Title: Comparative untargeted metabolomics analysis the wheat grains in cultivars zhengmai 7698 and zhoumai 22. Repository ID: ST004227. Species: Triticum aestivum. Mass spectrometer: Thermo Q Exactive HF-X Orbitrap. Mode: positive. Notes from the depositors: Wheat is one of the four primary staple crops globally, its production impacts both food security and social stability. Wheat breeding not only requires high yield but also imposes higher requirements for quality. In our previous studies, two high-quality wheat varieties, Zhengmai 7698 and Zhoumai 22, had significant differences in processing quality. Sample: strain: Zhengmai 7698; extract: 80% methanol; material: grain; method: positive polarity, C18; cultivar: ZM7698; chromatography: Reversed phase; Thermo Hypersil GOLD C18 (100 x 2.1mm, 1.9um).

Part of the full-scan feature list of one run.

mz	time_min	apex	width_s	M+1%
276.2011	8.98	3.6e6	5	-
1320.8801	8.99	9.4e6	5	77
610.5763	8.99	4.2e6	31	-
404.7653	8.99	3.6e6	5	51
536.2719	8.99	3.3e6	5	-
544.2640	9.00	2.6e7	5	33
355.2838	9.00	2.3e7	5	23
522.2817	9.00	1.8e7	5	25
245.2262	9.00	1.6e7	4	22
492.3079	9.00	1.3e7	5	29
555.2931	9.00	8.6e6	5	35
534.3630	9.00	6.5e6	5	-
561.3011	9.00	6.2e6	5	-
668.9266	9.00	5.9e6	5	90
605.4229	9.00	5.8e6	6	-
536.3100	9.00	5.3e6	3	-
868.5331	9.00	5.0e6	33	-
111.0207	9.00	4.8e6	19	-
347.1718	9.00	4.5e6	6	-
499.3252	9.00	4.5e6	4	-
884.5255	9.00	4.1e6	7	-
649.4481	9.00	4.0e6	5	-
663.3350	9.00	3.3e6	5	-
376.3183	9.01	2.1e7	5	24
514.2899	9.01	1.7e7	5	29
607.3059	9.01	1.7e7	5	33
601.2887	9.01	1.6e7	5	24
747.4914	9.01	7.9e6	27	40
561.3970	9.01	7.5e6	5	30
566.2464	9.01	7.3e6	6	26
276.2150	9.01	7.1e6	6	-
254.2348	9.01	6.5e6	6	-
804.6388	9.01	6.3e6	15	-
623.2707	9.01	5.9e6	5	-
553.4700	9.01	4.7e6	6	-
336.3258	9.01	3.6e6	6	-
537.8116	9.01	3.6e6	3	-
264.2296	9.02	1.1e7	4	18
163.0130	9.02	9.6e6	164	-
319.2242	9.02	5.5e6	4	-
242.2477	9.03	1.8e7	4	20
371.1624	9.03	4.1e6	8	-
467.2973	9.04	1.0e7	5	30
517.3705	9.04	6.7e6	10	29
393.2725	9.04	4.7e6	5	-
794.5664	9.04	4.0e6	16	-
703.3869	9.05	1.4e7	5	41
506.3245	9.06	7.5e6	5	31
385.2920	9.06	7.1e6	5	22
341.2660	9.06	6.6e6	6	-
297.2397	9.06	5.9e6	5	-
306.2789	9.07	2.5e7	6	21
528.3058	9.07	1.3e7	5	26
802.5474	9.07	6.6e6	18	57
745.4770	9.08	1.5e7	16	52
553.2509	9.08	1.3e7	6	31
611.3909	9.08	8.1e6	5	38
403.3567	9.08	7.3e6	11	32
941.5291	9.08	4.7e6	15	-
531.2694	9.09	1.7e7	6	28
476.2744	9.09	1.7e7	5	30
339.1575	9.09	1.3e7	5	19
603.3346	9.09	1.2e7	6	32
454.2924	9.09	7.5e6	5	26
1196.3365	9.09	4.7e6	11	109
934.5084	9.09	4.1e6	22	60
822.5379	9.09	4.0e6	15	45
807.0644	9.09	3.7e6	21	-
313.2733	9.10	7.9e6	9	21
498.2564	9.10	4.7e6	5	-
349.2709	9.10	3.6e6	13	-
399.3618	9.11	1.2e7	18	32
451.3542	9.11	9.5e6	7	-
333.2397	9.11	5.2e6	5	-
421.3436	9.12	2.3e7	11	27
806.0587	9.12	1.0e7	16	-
158.9640	9.12	1.0e7	12	-
782.6356	9.12	5.3e6	16	-
429.3725	9.12	4.8e6	9	-
793.5585	9.12	4.2e6	20	88
942.5394	9.12	4.1e6	29	-
498.9006	9.12	3.6e6	10	-
1195.8340	9.12	3.3e6	13	-
866.5209	9.13	9.3e6	22	58
295.2242	9.13	8.9e6	4	-
940.5258	9.13	8.8e6	13	-
820.5233	9.13	7.5e6	15	-
441.3361	9.13	5.3e6	5	-
1196.8401	9.13	4.7e6	12	68
631.4173	9.13	3.4e6	5	-
805.0520	9.14	1.2e7	12	-
437.2871	9.14	6.5e6	6	-
317.2064	9.14	3.7e6	4	-
515.3188	9.15	8.1e6	5	38
782.5002	9.15	4.5e6	10	-
821.5276	9.15	3.8e6	17	-
678.2963	9.16	2.4e7	7	30
104.1073	9.16	2.1e7	3	-
746.2833	9.16	1.5e7	8	31
673.4357	9.16	1.5e7	7	57
